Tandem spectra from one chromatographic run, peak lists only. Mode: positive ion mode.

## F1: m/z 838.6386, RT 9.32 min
91.0566 → 5
107.0832 → 10
118.9312 → 5
147.1171 → 8
149.1286 → 5
184.0745 → 100
185.0632 → 9
186.0800 → 5
201.1626 → 5
213.1006 → 5
267.2706 → 5
503.3324 → 5
575.5029 → 5
651.5234 → 13
652.5440 → 5
655.5685 → 13
778.0818 → 6
838.6278 → 5

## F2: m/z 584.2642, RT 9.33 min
211.0862 → 2
213.1015 → 4
227.1182 → 5
228.1227 → 2
269.1072 → 3
271.1091 → 3
271.1452 → 4
286.1302 → 21
287.1320 → 4
299.1395 → 100
300.1441 → 19
301.1479 → 2
584.2660 → 2

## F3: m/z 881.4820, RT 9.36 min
101.0610 → 4
149.1275 → 4
180.2183 → 4
266.1578 → 4
277.2531 → 4
283.0188 → 4
283.9979 → 14
303.9771 → 7
305.9816 → 100
306.9810 → 25
307.9820 → 5
322.0312 → 6
324.0334 → 4
361.2849 → 4
596.1431 → 4
625.5168 → 5
650.4973 → 4
881.4935 → 12

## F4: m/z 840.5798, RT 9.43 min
178.1240 → 6
184.0729 → 100
219.1335 → 5
266.2430 → 5
268.0010 → 6
304.2575 → 5
411.1345 → 5
603.5240 → 6
655.5830 → 10
656.5710 → 15
782.5666 → 5
793.5970 → 6
836.6160 → 6
838.6332 → 11

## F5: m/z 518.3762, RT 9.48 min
175.1525 → 4
305.1316 → 37
306.1312 → 8
356.2568 → 3
361.1931 → 100
362.1962 → 21
417.2048 → 5
417.2566 → 32
418.2606 → 9
473.3286 → 5
474.3134 → 4

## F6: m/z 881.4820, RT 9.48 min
93.0688 → 4
184.0753 → 9
241.1300 → 4
283.9949 → 10
286.0011 → 8
289.9871 → 4
304.0006 → 7
305.9251 → 5
305.9798 → 100
306.9845 → 21
307.9799 → 9
324.0261 → 4
562.2473 → 4
576.5099 → 5
577.5051 → 5
580.2687 → 5
679.4575 → 4

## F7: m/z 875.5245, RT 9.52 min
104.1081 → 11
184.0717 → 13
266.0126 → 5
268.0025 → 77
269.0049 → 19
270.0090 → 9
281.9814 → 12
283.9982 → 100
284.9993 → 12
286.0066 → 7
303.9923 → 5
305.9785 → 9
322.0084 → 10
478.3340 → 9
562.2634 → 10
575.5095 → 22
576.4977 → 7
576.5292 → 7

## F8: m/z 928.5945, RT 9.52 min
184.0753 → 100
188.0956 → 10
220.0371 → 8
267.9922 → 6
286.0766 → 8
304.0842 → 16
305.9802 → 18
326.0352 → 7
329.0676 → 7
339.2948 → 10
478.3291 → 6
625.5176 → 71
626.5132 → 19
627.5378 → 10
758.5724 → 19
759.5853 → 20
760.5868 → 8
844.5515 → 9

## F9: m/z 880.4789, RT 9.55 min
104.1045 → 9
184.0737 → 9
206.0489 → 5
239.2250 → 6
265.9905 → 5
268.0034 → 16
283.9988 → 18
285.0010 → 8
286.0028 → 9
303.9816 → 5
305.9802 → 100
306.9835 → 14
307.9790 → 5
319.2725 → 5
322.0156 → 6
519.3081 → 6
576.5091 → 13
880.4703 → 20

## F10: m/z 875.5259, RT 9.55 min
104.1089 → 7
184.0751 → 18
268.0035 → 47
269.0010 → 18
270.0005 → 6
281.9768 → 9
284.0014 → 100
284.9993 → 19
286.0091 → 8
305.9751 → 9
322.0156 → 34
323.0104 → 9
324.0211 → 6
575.5068 → 42
576.5051 → 14
577.5042 → 6
578.2537 → 16
840.4820 → 6

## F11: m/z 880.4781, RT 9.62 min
104.1131 → 5
184.0893 → 5
262.0885 → 4
267.9953 → 5
268.9920 → 6
281.9806 → 5
284.0002 → 16
284.9959 → 11
303.9877 → 5
305.9796 → 100
306.9831 → 7
307.9843 → 4
325.0188 → 4
483.1358 → 4
575.4827 → 5
575.5197 → 7
576.5200 → 4
880.4879 → 18

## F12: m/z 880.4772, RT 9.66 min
102.0922 → 6
268.0045 → 5
282.0058 → 5
283.9646 → 7
283.9965 → 21
284.9946 → 7
285.9994 → 7
303.9798 → 9
305.8666 → 7
305.9801 → 100
306.9764 → 23
322.0142 → 8
516.1740 → 5
575.5029 → 12
576.5246 → 7
577.5068 → 5
620.5879 → 5
880.4860 → 31

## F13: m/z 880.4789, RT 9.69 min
104.1092 → 8
146.9802 → 8
188.0891 → 7
268.0028 → 15
269.0085 → 7
283.9942 → 21
285.0035 → 9
305.9811 → 100
306.9859 → 8
307.9959 → 6
377.1452 → 7
390.1584 → 7
506.2388 → 7
562.2692 → 7
575.5031 → 12
576.5106 → 12
577.5027 → 6
880.4896 → 22

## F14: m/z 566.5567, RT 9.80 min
187.1467 → 3
236.2423 → 3
252.2691 → 9
253.2729 → 4
264.2669 → 100
265.2750 → 13
266.2769 → 3
281.2943 → 4
282.2798 → 61
283.2828 → 13
284.2928 → 5
292.3008 → 13
293.3115 → 5
299.2979 → 6
309.3259 → 6
310.3124 → 45
311.3165 → 8
327.3427 → 3

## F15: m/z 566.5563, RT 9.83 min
191.0674 → 2
252.2689 → 15
253.2684 → 5
264.2695 → 100
265.2737 → 22
281.2926 → 7
282.2798 → 69
283.2843 → 13
284.2902 → 6
292.3030 → 7
293.3224 → 3
299.3121 → 8
309.3246 → 9
310.2467 → 3
310.3116 → 52
311.3138 → 16
327.3366 → 7
548.5289 → 2

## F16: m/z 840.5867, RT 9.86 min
131.0799 → 6
161.1316 → 6
184.0747 → 100
313.2724 → 10
341.3058 → 8
385.2718 → 10
400.2731 → 5
651.5394 → 13
655.5654 → 10
656.5494 → 6
759.0568 → 7
781.5586 → 6

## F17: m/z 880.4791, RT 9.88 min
184.0741 → 18
217.1045 → 7
252.2690 → 11
265.9679 → 6
268.0042 → 16
269.0129 → 11
284.0013 → 12
286.0028 → 21
303.9868 → 18
305.9835 → 100
306.9804 → 16
575.5096 → 20
576.5098 → 25
601.5049 → 7
639.3740 → 7
699.5914 → 9
841.4868 → 7
880.4822 → 22

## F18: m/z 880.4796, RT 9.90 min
104.1054 → 6
184.0732 → 16
188.0908 → 6
264.2704 → 7
268.0025 → 13
268.9987 → 5
284.0011 → 14
284.9958 → 8
286.0127 → 5
303.9787 → 5
305.9063 → 5
305.9806 → 100
306.9821 → 17
307.9764 → 7
575.5056 → 16
576.4529 → 5
576.5034 → 13
880.4714 → 15

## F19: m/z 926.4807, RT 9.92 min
104.1067 → 6
184.0737 → 100
185.0815 → 10
220.0353 → 16
238.0878 → 6
268.0022 → 7
283.9958 → 15
305.9851 → 8
339.2882 → 9
502.3202 → 8
625.5178 → 34
626.5143 → 6
627.5386 → 6
758.5750 → 20
759.5746 → 11
780.5583 → 9
781.5696 → 7
881.4828 → 7

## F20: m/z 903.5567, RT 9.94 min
184.0769 → 14
268.0058 → 33
269.0001 → 9
283.9987 → 100
285.0014 → 26
303.9817 → 8
304.0777 → 6
305.9514 → 6
305.9803 → 19
308.0450 → 7
322.0139 → 18
341.3079 → 7
599.5092 → 7
600.5157 → 7
601.5029 → 10
602.5276 → 12
627.5350 → 11
858.4934 → 6

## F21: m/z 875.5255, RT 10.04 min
104.1082 → 9
184.0744 → 22
188.0905 → 6
266.9952 → 7
268.0034 → 45
268.9984 → 9
282.0188 → 6
283.9988 → 100
284.9998 → 10
285.9995 → 6
305.9780 → 20
322.0176 → 13
377.1436 → 6
546.2235 → 9
575.5057 → 54
576.5087 → 12
586.2303 → 6
858.4941 → 6

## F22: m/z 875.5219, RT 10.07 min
102.0918 → 12
184.0730 → 44
188.0856 → 9
266.0211 → 10
266.9943 → 12
268.0052 → 57
269.0035 → 19
281.9926 → 11
284.0006 → 100
285.0067 → 10
289.9817 → 9
303.9851 → 9
305.9734 → 13
322.0129 → 11
562.2600 → 15
575.5045 → 66
576.5046 → 21
600.5082 → 12

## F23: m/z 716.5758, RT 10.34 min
252.2619 → 29
253.2612 → 5
264.2114 → 12
264.2603 → 100
265.2218 → 4
265.2643 → 27
272.2517 → 8
282.2724 → 10
283.2745 → 4
506.4805 → 8
507.5065 → 4
518.4193 → 5
518.4766 → 22
519.4860 → 10
520.4940 → 6
536.4924 → 15
537.4824 → 7
698.5333 → 4

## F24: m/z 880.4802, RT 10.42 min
125.0082 → 7
184.0717 → 50
186.0741 → 9
220.0363 → 9
262.8842 → 6
266.9553 → 7
282.2802 → 6
283.9990 → 23
305.9804 → 100
306.9831 → 16
313.2845 → 8
362.9949 → 6
385.2718 → 6
538.5347 → 6
575.5101 → 13
576.5081 → 7
643.4614 → 6
880.4877 → 11

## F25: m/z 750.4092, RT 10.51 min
132.1017 → 3
149.1309 → 3
155.1860 → 3
156.1115 → 3
184.0718 → 8
185.1317 → 5
361.2768 → 10
377.8059 → 3
577.5308 → 5
613.5790 → 5
709.3012 → 8
709.3775 → 100
710.3105 → 4
710.3885 → 52
711.3132 → 11
711.3785 → 52
712.3729 → 15
713.3974 → 3

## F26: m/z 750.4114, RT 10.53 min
81.0556 → 5
132.1041 → 4
148.9964 → 4
183.0964 → 4
184.0817 → 6
201.0451 → 4
361.2818 → 6
371.2448 → 4
577.5048 → 5
709.3694 → 100
709.5734 → 7
710.3248 → 34
710.3809 → 38
710.5381 → 8
711.2281 → 9
711.3450 → 53
711.5027 → 8
712.3687 → 24

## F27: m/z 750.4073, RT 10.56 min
184.0768 → 5
361.2762 → 3
709.3845 → 100
710.3861 → 62
711.2762 → 3
711.3837 → 62
712.3884 → 14
713.3811 → 4

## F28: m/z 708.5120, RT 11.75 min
439.2058 → 14
495.2648 → 83
496.2689 → 20
497.2669 → 4
551.2053 → 4
551.2766 → 12
551.3295 → 100
552.3305 → 36
553.3289 → 7
607.1939 → 3
607.3029 → 4
607.3886 → 87
608.3951 → 31
609.3962 → 10
663.3929 → 4
663.4514 → 47
664.4573 → 23
665.4705 → 9

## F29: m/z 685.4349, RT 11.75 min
146.0267 → 4
198.8687 → 4
284.2777 → 4
411.0168 → 4
685.4407 → 100

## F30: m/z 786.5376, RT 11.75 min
122.0950 → 8
124.0655 → 5
124.0849 → 39
124.9939 → 4
125.0870 → 5
146.9775 → 3
184.0304 → 3
184.0733 → 100
185.0753 → 13
339.2862 → 3
495.2542 → 5
551.3250 → 9
559.0249 → 3
607.3829 → 5
608.3860 → 3
663.4496 → 6
664.4517 → 3
784.5892 → 3

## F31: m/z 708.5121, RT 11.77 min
439.2047 → 9
440.2057 → 2
495.2640 → 81
496.2681 → 24
497.2852 → 5
551.3290 → 100
552.3334 → 44
553.3489 → 8
607.3917 → 99
608.3405 → 6
608.3959 → 45
609.3967 → 10
663.3688 → 6
663.4539 → 64
664.3692 → 2
664.4564 → 26
665.4604 → 9
666.4584 → 3

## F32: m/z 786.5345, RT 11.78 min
122.0976 → 11
123.0951 → 9
124.0858 → 94
125.0753 → 5
183.8565 → 4
184.0731 → 100
185.0746 → 6
384.1538 → 3
495.2647 → 13
496.2894 → 5
551.3255 → 15
552.3351 → 4
607.2787 → 5
607.3921 → 18
608.3948 → 8
663.4555 → 17
664.4814 → 7
784.5842 → 4

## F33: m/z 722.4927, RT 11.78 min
148.9957 → 8
184.0677 → 8
440.2064 → 8
495.2232 → 6
495.2654 → 46
496.2223 → 6
496.2727 → 13
551.3273 → 64
552.3306 → 28
597.4813 → 9
607.3892 → 39
608.3948 → 14
609.3957 → 11
639.4918 → 14
663.4501 → 32
664.4557 → 18
685.4353 → 100
686.4318 → 6

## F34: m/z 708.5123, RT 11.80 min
439.2044 → 8
495.2673 → 74
496.2687 → 22
497.2774 → 4
551.3290 → 100
552.3343 → 36
553.3347 → 9
607.3917 → 83
608.3952 → 30
609.4032 → 7
663.4556 → 54
664.4575 → 23
665.4634 → 4

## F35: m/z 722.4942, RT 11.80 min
148.9964 → 6
280.0599 → 8
439.2094 → 11
495.2671 → 48
496.2756 → 20
497.2737 → 6
551.3320 → 55
552.3335 → 26
607.3916 → 65
608.3958 → 27
609.4131 → 6
639.4941 → 5
663.4597 → 34
664.4655 → 16
665.4469 → 5
685.3541 → 3
685.4390 → 100
686.4351 → 5

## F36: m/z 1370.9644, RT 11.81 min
663.4587 → 19
664.4532 → 11
708.3448 → 7
708.5108 → 100
709.4391 → 4
709.5179 → 65
710.5061 → 15

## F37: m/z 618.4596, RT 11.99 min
80.9447 → 9
372.9417 → 5
558.0108 → 5
560.4988 → 100
561.5025 → 31
562.5023 → 14
571.2578 → 6

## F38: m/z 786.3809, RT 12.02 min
86.0913 → 9
124.0873 → 7
184.0727 → 100
185.0770 → 8
186.0853 → 4
202.0332 → 5
247.1600 → 4
560.4941 → 19
561.5104 → 17
562.5068 → 5
784.5756 → 4

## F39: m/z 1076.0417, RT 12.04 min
264.2706 → 13
265.2774 → 7
502.3804 → 4
502.5007 → 11
520.5115 → 100
521.5162 → 24
522.5263 → 6

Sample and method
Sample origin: Mus musculus
Acquired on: maXis
Sample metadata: extract: methanol-water (7:3); treatment: gavage of Tyrosocholic acid; health: healthy; method: C18 reverse phase, ESI positive, maXis Impact HD; material: gall bladder; background: antibiotic treated (ampicillin, vancomycin, neomycin, metronidazole)
Data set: Antibiotic Mice All Tissue
Repository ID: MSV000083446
